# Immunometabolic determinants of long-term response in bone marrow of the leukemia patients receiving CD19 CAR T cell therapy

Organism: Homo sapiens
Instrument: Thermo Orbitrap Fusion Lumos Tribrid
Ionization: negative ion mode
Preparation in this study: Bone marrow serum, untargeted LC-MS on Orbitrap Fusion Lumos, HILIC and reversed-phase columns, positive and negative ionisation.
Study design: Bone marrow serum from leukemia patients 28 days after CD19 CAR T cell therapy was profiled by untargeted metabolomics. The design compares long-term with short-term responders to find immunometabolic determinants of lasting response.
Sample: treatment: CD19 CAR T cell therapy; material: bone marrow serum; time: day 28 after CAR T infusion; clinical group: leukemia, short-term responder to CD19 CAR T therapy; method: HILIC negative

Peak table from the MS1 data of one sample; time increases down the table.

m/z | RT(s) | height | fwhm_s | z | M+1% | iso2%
299.2592 | 43 | 1.1e5 | 47 | - | - | -
160.9353 | 43 | 8.7e4 | 15 | - | - | -
447.0679 | 44 | 6.0e5 | 3 | 1 | 26 | 30
253.0830 | 44 | 3.4e5 | 2 | - | - | -
289.9924 | 44 | 3.2e5 | 50 | - | - | -
246.9505 | 44 | 2.0e5 | 2 | - | - | -
113.9943 | 44 | 1.8e5 | 11 | - | - | -
313.2385 | 44 | 8.1e4 | 45 | - | - | -
157.0506 | 44 | 7.0e4 | 44 | - | - | -
248.0800 | 44 | 6.8e4 | 15 | - | - | -
259.0645 | 44 | 7.9e5 | 3 | - | - | -
117.9286 | 44 | 7.8e5 | 47 | 1 | 9 | -
98.9490 | 44 | 2.5e5 | 4 | - | - | -
103.0400 | 44 | 2.1e5 | 45 | - | - | -
239.1289 | 44 | 1.3e5 | 47 | - | - | -
299.1490 | 44 | 1.1e5 | 48 | - | - | -
211.1339 | 44 | 7.2e4 | 48 | - | - | -
288.0185 | 44 | 7.0e4 | 40 | - | - | -
159.9392 | 45 | 6.8e5 | 49 | - | - | -
231.0332 | 45 | 5.0e5 | 4 | 1 | 10 | -
248.9895 | 45 | 4.7e5 | 4 | - | - | -
432.0598 | 45 | 3.6e5 | 2 | - | - | -
271.0059 | 45 | 2.3e5 | 2 | - | - | -
279.2330 | 45 | 2.2e5 | 48 | - | - | -
222.9920 | 45 | 2.1e5 | 5 | - | - | -
229.9587 | 45 | 2.0e5 | 2 | - | - | -
150.0019 | 45 | 1.9e5 | 3 | - | - | -
277.0206 | 45 | 1.3e5 | 5 | - | - | -
341.1959 | 45 | 9.7e4 | 46 | - | - | -
214.1448 | 45 | 8.9e4 | 48 | - | - | -
100.9461 | 45 | 7.3e4 | 6 | - | - | -
251.0958 | 45 | 7.2e4 | 46 | - | - | -
151.0708 | 45 | 6.6e4 | 42 | - | - | -
509.3309 | 46 | 1.1e6 | 3 | 1 | 32 | -
308.8404 | 46 | 9.6e5 | 3 | - | - | -
495.3154 | 46 | 7.6e5 | 2 | 1 | 28 | -
259.0280 | 46 | 7.5e5 | 3 | 1 | 10 | -
222.9739 | 46 | 6.8e5 | 3 | - | - | -
280.9524 | 46 | 4.8e5 | 3 | - | - | -
99.9258 | 46 | 3.9e5 | 49 | - | - | -
234.9741 | 46 | 3.8e5 | 5 | - | - | -
365.0336 | 46 | 3.6e5 | 3 | - | - | -
239.0673 | 46 | 2.0e5 | 3 | - | - | -
288.0088 | 46 | 1.9e5 | 46 | - | - | -
481.2996 | 46 | 1.6e5 | 2 | - | - | -
339.0181 | 46 | 1.5e5 | 2 | - | - | -
158.9450 | 46 | 1.2e5 | 39 | - | - | -
284.9897 | 46 | 9.2e4 | 3 | - | - | -
247.0280 | 46 | 8.7e4 | 3 | - | - | -
285.0765 | 46 | 7.4e4 | 3 | - | - | -
131.0713 | 46 | 7.3e4 | 47 | - | - | -
369.9975 | 46 | 7.2e4 | 45 | - | - | -
229.0175 | 46 | 1.1e6 | 3 | 1 | 8 | -
239.0020 | 46 | 1.0e6 | 4 | 1 | 9 | -
381.0900 | 46 | 9.8e5 | 2 | 1 | 24 | 26
489.2779 | 46 | 6.7e5 | 3 | 1 | 28 | -
114.9340 | 46 | 3.4e5 | 48 | - | - | -
211.0246 | 46 | 3.4e5 | 2 | - | - | -
204.9633 | 46 | 3.3e5 | 2 | - | - | -
424.0534 | 46 | 2.7e5 | 3 | - | - | -
263.0051 | 46 | 2.7e5 | 5 | - | - | -
410.9851 | 46 | 2.3e5 | 2 | - | - | -
252.9811 | 46 | 2.0e5 | 4 | - | - | -
349.0388 | 46 | 1.8e5 | 3 | - | - | -
395.0265 | 46 | 1.4e5 | 3 | - | - | -
283.1105 | 46 | 1.4e5 | 2 | - | - | -
186.1136 | 46 | 1.2e5 | 46 | - | - | -
260.9895 | 46 | 1.1e5 | 3 | - | - | -
185.1183 | 46 | 1.1e5 | 48 | - | - | -
291.9887 | 46 | 1.0e5 | 41 | - | - | -
275.0052 | 46 | 1.0e5 | 2 | - | - | -
278.9996 | 46 | 7.5e4 | 7 | - | - | -
137.0607 | 47 | 4.5e5 | 3 | - | - | -
98.9557 | 47 | 4.4e5 | 3 | - | - | -
249.0073 | 47 | 2.8e5 | 3 | - | - | -
129.0156 | 47 | 2.4e5 | 2 | - | - | -
301.0176 | 47 | 1.8e5 | 2 | - | - | -
114.9492 | 47 | 1.1e5 | 48 | - | - | -
173.0243 | 47 | 1.1e5 | 3 | - | - | -
174.0322 | 47 | 9.3e4 | 3 | - | - | -
95.9522 | 47 | 7.7e4 | 6 | - | - | -
179.0714 | 47 | 7.7e4 | 48 | - | - | -
241.1810 | 47 | 7.4e4 | 47 | - | - | -
116.9336 | 47 | 7.1e4 | 6 | - | - | -
229.0539 | 47 | 1.0e6 | 2 | - | - | -
249.0224 | 47 | 5.5e5 | 2 | - | - | -
311.0328 | 47 | 4.2e5 | 2 | - | - | -
431.0728 | 47 | 3.8e5 | 2 | - | - | -
436.0532 | 47 | 2.9e5 | 2 | - | - | -
410.1637 | 47 | 2.2e5 | 3 | - | - | -
137.0244 | 47 | 2.0e5 | 28 | - | - | -
422.0375 | 47 | 1.9e5 | 2 | - | - | -
437.0555 | 47 | 1.8e5 | 3 | - | - | -
242.9968 | 47 | 1.3e5 | 4 | - | - | -
406.1332 | 47 | 1.2e5 | 2 | - | - | -
301.1114 | 47 | 1.0e5 | 2 | - | - | -
199.1340 | 47 | 1.0e5 | 46 | - | - | -
290.9997 | 47 | 8.8e4 | 4 | - | - | -
258.9916 | 47 | 8.5e4 | 4 | - | - | -
96.9600 | 47 | 8.2e4 | 6 | - | - | -
368.9765 | 48 | 6.8e5 | 2 | - | - | -
246.9917 | 48 | 5.6e5 | 3 | - | - | -
257.0488 | 48 | 3.9e5 | 2 | - | - | -
433.0884 | 48 | 3.5e5 | 3 | - | - | -
278.9157 | 48 | 3.5e5 | 3 | - | - | -
412.9666 | 48 | 3.2e5 | 2 | - | - | -
227.0383 | 48 | 2.4e5 | 2 | - | - | -
282.9588 | 48 | 2.1e5 | 2 | - | - | -
110.9757 | 48 | 1.9e5 | 4 | - | - | -
122.0372 | 48 | 1.5e5 | 3 | - | - | -
125.0243 | 48 | 1.2e5 | 3 | - | - | -
285.0061 | 48 | 1.2e5 | 3 | - | - | -
135.8948 | 48 | 9.5e4 | 10 | - | - | -
180.8903 | 48 | 7.5e4 | 2 | - | - | -
461.0473 | 48 | 1.2e6 | 2 | - | - | -
249.0008 | 48 | 3.3e5 | 3 | - | - | -
108.0216 | 48 | 2.4e5 | 5 | - | - | -
206.9522 | 48 | 1.9e5 | 2 | - | - | -
239.0384 | 48 | 9.3e4 | 2 | - | - | -
349.0026 | 49 | 9.3e5 | 2 | - | - | -
378.1020 | 49 | 9.2e5 | 3 | - | - | -
253.0177 | 49 | 6.1e5 | 2 | - | - | -
383.0444 | 49 | 5.3e5 | 2 | - | - | -
215.0382 | 49 | 4.8e5 | 3 | - | - | -
261.0075 | 49 | 4.7e5 | 8 | - | - | -
308.0002 | 49 | 3.7e5 | 2 | - | - | -
251.0384 | 49 | 1.4e5 | 2 | - | - | -
228.9808 | 49 | 9.6e4 | 37 | - | - | -
408.0222 | 49 | 9.4e4 | 4 | - | - | -
283.0266 | 50 | 5.5e5 | 2 | - | - | -
227.0019 | 50 | 3.3e5 | 5 | - | - | -
255.0665 | 50 | 1.2e6 | 2 | - | - | -
389.0373 | 50 | 3.4e5 | 2 | - | - | -
81.9531 | 51 | 9.2e5 | 3 | - | - | -
184.2906 | 51 | 7.0e5 | 2 | - | - | -
189.7838 | 51 | 5.6e5 | 3 | - | - | -
191.0016 | 51 | 4.8e5 | 3 | - | - | -
206.9757 | 51 | 4.8e5 | 6 | - | - | -
111.9473 | 51 | 4.0e5 | 3 | - | - | -
92.0264 | 51 | 3.4e5 | 3 | - | - | -
268.9593 | 51 | 3.0e5 | 3 | - | - | -
448.1120 | 51 | 2.4e5 | 5 | - | - | -
171.9837 | 51 | 5.7e5 | 3 | - | - | -
180.8829 | 51 | 3.8e5 | 7 | - | - | -
212.0020 | 51 | 2.9e5 | 4 | - | - | -
178.2956 | 52 | 7.2e5 | 4 | - | - | -
408.0588 | 52 | 5.7e5 | 2 | - | - | -
433.0749 | 52 | 2.1e5 | 5 | - | - | -
420.0798 | 53 | 5.0e5 | 7 | - | - | -
521.3300 | 53 | 1.6e5 | 3 | - | - | -
412.9781 | 53 | 2.2e5 | 6 | - | - | -
382.9877 | 53 | 1.6e5 | 4 | - | - | -
420.0600 | 53 | 1.5e5 | 4 | - | - | -
157.9010 | 54 | 1.2e6 | 3 | - | - | -
503.1273 | 54 | 9.3e5 | 2 | 1 | 47 | -
406.0428 | 54 | 4.7e5 | 3 | - | - | -
162.9825 | 54 | 4.1e5 | 3 | - | - | -
246.9916 | 54 | 2.0e5 | 3 | - | - | -
96.9601 | 54 | 1.1e5 | 3 | - | - | -
134.8947 | 54 | 9.8e5 | 10 | - | - | -
455.0458 | 54 | 6.7e5 | 2 | - | - | -
367.2645 | 54 | 6.2e5 | 2 | - | - | -
150.0090 | 54 | 6.2e5 | 2 | - | - | -
515.1274 | 54 | 3.9e5 | 2 | - | - | -
199.8812 | 54 | 3.1e5 | 4 | - | - | -
489.1291 | 54 | 3.1e5 | 2 | - | - | -
136.8918 | 54 | 2.7e5 | 3 | - | - | -
178.8805 | 54 | 2.4e5 | 5 | - | - | -
115.0037 | 54 | 1.1e5 | 4 | - | - | -
154.0989 | 54 | 1.0e5 | 2 | - | - | -
447.0646 | 55 | 4.4e5 | 3 | - | - | -
225.0622 | 55 | 4.1e5 | 2 | - | - | -
167.0202 | 55 | 4.0e5 | 2 | - | - | -
146.9083 | 55 | 1.1e5 | 4 | - | - | -
233.1549 | 55 | 1.0e6 | 3 | - | - | -
311.9749 | 55 | 8.7e5 | 2 | - | - | -
441.1086 | 55 | 4.8e5 | 4 | - | - | -
445.3693 | 55 | 4.3e5 | 3 | - | - | -
92.9650 | 55 | 3.1e5 | 3 | - | - | -
481.2997 | 55 | 2.2e5 | 3 | - | - | -
112.0153 | 55 | 1.8e5 | 4 | - | - | -
179.0385 | 55 | 1.6e5 | 3 | - | - | -
373.0454 | 56 | 1.2e6 | 2 | 1 | 29 | -
416.0226 | 56 | 9.9e5 | 2 | - | - | -
271.9848 | 56 | 5.7e5 | 2 | - | - | -
75.9622 | 56 | 5.6e5 | 2 | - | - | -
409.4051 | 56 | 4.9e5 | 3 | - | - | -
495.2793 | 56 | 4.8e5 | 2 | - | - | -
92.0216 | 56 | 4.0e5 | 3 | - | - | -
459.1191 | 56 | 3.8e5 | 3 | - | - | -
321.0629 | 56 | 3.0e5 | 2 | - | - | -
93.0189 | 56 | 3.0e5 | 2 | - | - | -
114.9340 | 56 | 1.9e5 | 5 | - | - | -
76.9701 | 56 | 1.3e5 | 3 | - | - | -
405.3739 | 57 | 5.3e5 | 2 | - | - | -
385.1000 | 57 | 2.7e5 | 2 | - | - | -
220.1467 | 57 | 2.5e5 | 5 | - | - | -
352.2135 | 57 | 1.7e5 | 4 | - | - | -
304.0210 | 57 | 1.1e6 | 5 | - | - | -
178.2951 | 58 | 1.2e6 | 4 | - | - | -
400.3073 | 58 | 1.1e6 | 3 | - | - | -
436.3518 | 58 | 8.2e5 | 6 | - | - | -
405.3378 | 58 | 7.9e5 | 4 | - | - | -
449.4007 | 58 | 7.6e5 | 2 | - | - | -
447.3848 | 58 | 6.1e5 | 2 | - | - | -
320.0159 | 58 | 8.3e5 | 7 | - | - | -
451.4163 | 58 | 8.2e5 | 2 | - | - | -
372.2759 | 58 | 7.7e5 | 3 | - | - | -
391.3222 | 58 | 6.0e5 | 2 | - | - | -
393.3379 | 59 | 1.1e6 | 3 | - | - | -
409.0064 | 59 | 8.9e5 | 5 | - | - | -
70.5640 | 59 | 6.3e5 | 3 | - | - | -
377.2004 | 59 | 5.3e5 | 3 | - | - | -
114.9342 | 59 | 5.0e5 | 5 | - | - | -
263.0230 | 60 | 1.2e6 | 8 | - | - | -
171.1028 | 60 | 1.1e6 | 3 | - | - | -
537.4890 | 60 | 1.1e6 | 2 | - | - | -
465.3955 | 60 | 1.0e6 | 3 | - | - | -
367.2436 | 60 | 9.6e5 | 2 | - | - | -
509.4579 | 60 | 9.5e5 | 2 | - | - | -
323.2593 | 60 | 6.8e5 | 3 | - | - | -
228.0138 | 60 | 6.3e5 | 5 | - | - | -
355.1109 | 60 | 5.0e5 | 3 | - | - | -
212.0084 | 60 | 4.0e5 | 4 | - | - | -
118.9270 | 60 | 3.3e5 | 6 | - | - | -
117.9287 | 60 | 9.6e5 | 6 | - | - | -
313.1197 | 60 | 6.8e5 | 3 | - | - | -
233.0126 | 60 | 4.8e5 | 7 | - | - | -
469.3897 | 61 | 9.5e5 | 3 | - | - | -
497.3855 | 61 | 9.4e5 | 2 | - | - | -
341.3064 | 61 | 6.3e5 | 3 | - | - | -
340.1008 | 61 | 4.4e5 | 4 | - | - | -
499.3797 | 61 | 1.2e6 | 2 | - | - | -
545.4217 | 61 | 1.1e6 | 3 | - | - | -
571.4373 | 61 | 1.1e6 | 3 | 1 | 37 | -
313.2750 | 61 | 1.1e6 | 3 | - | - | -
481.3904 | 61 | 8.7e5 | 2 | - | - | -
327.2905 | 61 | 8.3e5 | 5 | - | - | -
477.3589 | 61 | 6.1e5 | 4 | - | - | -
187.0282 | 61 | 4.5e5 | 2 | - | - | -
455.3748 | 61 | 4.5e5 | 3 | - | - | -
223.0459 | 61 | 3.8e5 | 4 | - | - | -
380.0797 | 61 | 3.8e5 | 4 | - | - | -
190.0143 | 61 | 3.4e5 | 2 | - | - | -
431.3173 | 62 | 1.2e6 | 2 | - | - | -
296.2314 | 62 | 1.2e6 | 4 | - | - | -
159.9393 | 62 | 1.0e6 | 3 | - | - | -
471.3481 | 62 | 9.0e5 | 2 | - | - | -
395.3171 | 62 | 7.7e5 | 5 | - | - | -
99.9258 | 62 | 5.1e5 | 3 | - | - | -
169.1236 | 62 | 3.5e5 | 3 | - | - | -
195.0446 | 62 | 2.1e5 | 3 | - | - | -
405.3015 | 62 | 1.2e6 | 2 | - | - | -
407.3171 | 62 | 9.6e5 | 2 | - | - | -
589.4484 | 62 | 9.5e5 | 3 | - | - | -
135.0452 | 62 | 8.5e5 | 2 | - | - | -
215.0924 | 62 | 8.4e5 | 2 | - | - | -
533.3851 | 62 | 8.3e5 | 2 | - | - | -
229.1082 | 62 | 7.4e5 | 2 | - | - | -
111.0088 | 62 | 6.9e5 | 2 | - | - | -
394.0958 | 62 | 6.7e5 | 2 | - | - | -
581.4789 | 62 | 6.4e5 | 2 | - | - | -
257.1030 | 62 | 5.8e5 | 2 | - | - | -
156.9447 | 62 | 4.5e5 | 3 | - | - | -
143.1078 | 62 | 4.0e5 | 2 | - | - | -
369.3012 | 62 | 3.4e5 | 6 | - | - | -
315.2542 | 63 | 1.1e6 | 2 | - | - | -
479.3382 | 63 | 1.0e6 | 2 | - | - | -
409.2962 | 63 | 1.0e6 | 2 | - | - | -
274.0392 | 63 | 1.0e6 | 6 | - | - | -
507.3694 | 63 | 1.0e6 | 2 | - | - | -
441.3589 | 63 | 8.9e5 | 5 | - | - | -
165.0920 | 63 | 8.2e5 | 2 | - | - | -
267.1966 | 63 | 7.9e5 | 2 | - | - | -
319.2285 | 63 | 7.5e5 | 4 | - | - | -
206.9967 | 63 | 7.5e5 | 4 | - | - | -
220.1469 | 63 | 7.5e5 | 4 | - | - | -
609.4740 | 63 | 7.3e5 | 3 | - | - | -
257.2124 | 63 | 5.9e5 | 3 | - | - | -
407.2809 | 63 | 5.0e5 | 2 | - | - | -
214.0067 | 63 | 4.9e5 | 5 | - | - | -
211.1338 | 63 | 4.9e5 | 2 | - | - | -
563.4321 | 63 | 4.6e5 | 3 | - | - | -
160.9376 | 63 | 4.0e5 | 3 | - | - | -
381.0903 | 63 | 3.6e5 | 3 | - | - | -
242.0130 | 63 | 3.6e5 | 2 | - | - | -
211.0974 | 63 | 3.0e5 | 2 | - | - | -
199.1340 | 63 | 2.6e5 | 3 | - | - | -
207.1390 | 63 | 2.2e5 | 2 | - | - | -
242.1762 | 64 | 1.2e6 | 3 | - | - | -
311.2229 | 64 | 1.0e6 | 2 | - | - | -
239.1653 | 64 | 8.5e5 | 3 | - | - | -
163.0765 | 64 | 6.8e5 | 3 | - | - | -
396.0950 | 64 | 6.5e5 | 2 | - | - | -
304.1483 | 64 | 3.6e5 | 2 | - | - | -
478.0959 | 64 | 2.7e5 | 2 | - | - | -
180.8787 | 64 | 2.1e5 | 4 | - | - | -
178.8805 | 65 | 5.6e5 | 4 | - | - | -
158.9011 | 65 | 3.1e5 | 6 | - | - | -
199.8812 | 65 | 2.6e5 | 4 | - | - | -
148.9066 | 65 | 1.4e5 | 5 | - | - | -
142.9442 | 65 | 1.0e5 | 9 | - | - | -
176.8750 | 65 | 9.7e4 | 4 | - | - | -
146.9084 | 66 | 3.2e5 | 5 | - | - | -
341.9661 | 66 | 3.0e5 | 10 | - | - | -
101.9337 | 66 | 2.3e5 | 10 | - | - | -
325.0786 | 66 | 8.1e4 | 5 | - | - | -
130.0873 | 66 | 6.9e4 | 3 | - | - | -
761.5818 | 66 | 7.3e5 | 2 | 1 | 45 | 11
759.5667 | 66 | 7.1e5 | 2 | 1 | 47 | -
136.8917 | 66 | 1.7e5 | 3 | - | - | -
584.2603 | 66 | 1.2e5 | 7 | - | - | -
451.3797 | 66 | 9.2e4 | 3 | - | - | -
171.0775 | 66 | 7.2e4 | 6 | - | - | -
355.0893 | 66 | 7.2e4 | 3 | - | - | -
560.4770 | 66 | 7.1e4 | 4 | - | - | -
104.0100 | 66 | 6.6e4 | 3 | - | - | -
134.8946 | 67 | 5.0e5 | 4 | - | - | -
733.5514 | 67 | 2.6e5 | 2 | - | - | -
555.4422 | 67 | 1.2e5 | 4 | - | - | -
279.2147 | 67 | 1.2e5 | 4 | - | - | -
374.2450 | 67 | 8.7e4 | 3 | - | - | -
135.8947 | 67 | 7.8e4 | 2 | - | - | -
297.0473 | 67 | 7.3e4 | 4 | - | - | -
475.3796 | 67 | 8.1e4 | 4 | - | - | -
429.3014 | 67 | 7.5e4 | 4 | - | - | -
95.0251 | 68 | 1.3e5 | 19 | - | - | -
295.1550 | 68 | 1.2e5 | 5 | - | - | -
407.2806 | 68 | 9.6e4 | 4 | - | - | -
299.2228 | 68 | 8.8e4 | 4 | - | - | -
303.1451 | 69 | 8.1e5 | 5 | 1 | 21 | -
311.2229 | 69 | 6.5e5 | 3 | 1 | 18 | -
187.0147 | 69 | 6.1e5 | 5 | - | - | -
187.0168 | 69 | 3.5e5 | 9 | - | - | -
285.2071 | 69 | 1.9e5 | 6 | - | - | -
279.2508 | 69 | 1.5e5 | 9 | - | - | -
209.1546 | 69 | 1.5e5 | 5 | - | - | -
453.3225 | 69 | 1.2e5 | 5 | - | - | -
323.2229 | 69 | 1.1e5 | 5 | - | - | -
335.2229 | 69 | 9.0e4 | 5 | - | - | -
143.0502 | 69 | 8.5e4 | 6 | - | - | -
239.1653 | 69 | 6.0e5 | 3 | - | - | -
241.1810 | 69 | 5.4e5 | 6 | - | - | -
243.1966 | 69 | 3.5e5 | 6 | - | - | -
263.1289 | 69 | 2.8e5 | 3 | - | - | -
253.1446 | 69 | 2.6e5 | 5 | - | - | -
309.2072 | 69 | 2.2e5 | 5 | - | - | -
283.1914 | 69 | 2.0e5 | 3 | - | - | -
327.2179 | 69 | 1.4e5 | 3 | - | - | -
401.1164 | 69 | 1.1e5 | 5 | - | - | -
271.1915 | 69 | 1.0e5 | 3 | - | - | -
215.1652 | 70 | 7.3e5 | 5 | - | - | -
375.2026 | 70 | 5.2e5 | 4 | - | - | -
154.0986 | 70 | 2.5e5 | 10 | - | - | -
219.1139 | 70 | 1.8e5 | 3 | - | - | -
257.1759 | 70 | 1.5e5 | 4 | - | - | -
201.1496 | 70 | 1.5e5 | 5 | - | - | -
346.1124 | 70 | 1.5e5 | 6 | - | - | -
390.2730 | 70 | 9.4e4 | 4 | - | - | -
155.0017 | 70 | 3.3e5 | 7 | - | - | -
478.0959 | 70 | 2.8e5 | 5 | - | - | -
232.1191 | 70 | 2.7e5 | 5 | - | - | -
201.0681 | 70 | 2.6e5 | 5 | - | - | -
245.0932 | 70 | 1.6e5 | 5 | - | - | -
146.0823 | 70 | 1.4e5 | 5 | - | - | -
340.1008 | 70 | 6.9e4 | 6 | - | - | -
508.3411 | 71 | 1.1e6 | 5 | - | - | -
259.9993 | 71 | 1.4e5 | 9 | - | - | -
222.0609 | 71 | 1.4e5 | 5 | - | - | -
628.3623 | 71 | 1.2e5 | 4 | - | - | -
269.1396 | 71 | 1.1e5 | 4 | - | - | -
115.0400 | 71 | 6.8e5 | 14 | - | - | -
604.3623 | 71 | 5.2e5 | 5 | 1 | 26 | -
245.9837 | 71 | 3.5e5 | 14 | - | - | -
222.0545 | 71 | 1.8e5 | 5 | - | - | -
538.3520 | 71 | 1.4e5 | 4 | - | - | -
98.9392 | 71 | 1.1e5 | 9 | - | - | -
324.0904 | 71 | 1.1e5 | 5 | - | - | -
530.3250 | 71 | 7.9e4 | 3 | - | - | -
130.9442 | 72 | 1.2e6 | 10 | - | - | -
115.9207 | 72 | 8.7e5 | 10 | - | - | -
242.1762 | 72 | 5.7e5 | 5 | - | - | -
132.9234 | 72 | 4.7e5 | 10 | - | - | -
222.0583 | 72 | 2.5e5 | 5 | - | - | -
287.2227 | 72 | 2.3e5 | 3 | - | - | -
180.1031 | 72 | 1.8e5 | 4 | - | - | -
345.1556 | 72 | 1.6e5 | 5 | - | - | -
131.9443 | 72 | 1.3e5 | 10 | - | - | -
212.0084 | 72 | 1.2e5 | 5 | - | - | -
158.0904 | 72 | 1.2e5 | 5 | - | - | -
116.9208 | 72 | 9.6e4 | 9 | - | - | -
157.0507 | 72 | 8.5e4 | 6 | - | - | -
94.9950 | 72 | 7.6e4 | 7 | - | - | -
506.3253 | 73 | 1.1e6 | 4 | 1 | 25 | -
494.1662 | 73 | 5.9e5 | 3 | 1 | 25 | -
524.2786 | 73 | 5.4e5 | 3 | - | - | -
400.0796 | 73 | 5.4e5 | 5 | - | - | -
331.1917 | 73 | 5.4e5 | 6 | 1 | 24 | -
421.2238 | 73 | 5.2e5 | 6 | 1 | 22 | -
298.0151 | 73 | 4.8e5 | 4 | - | - | -
